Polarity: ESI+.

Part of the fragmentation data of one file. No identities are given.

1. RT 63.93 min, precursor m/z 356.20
strong (>30%): 356.200
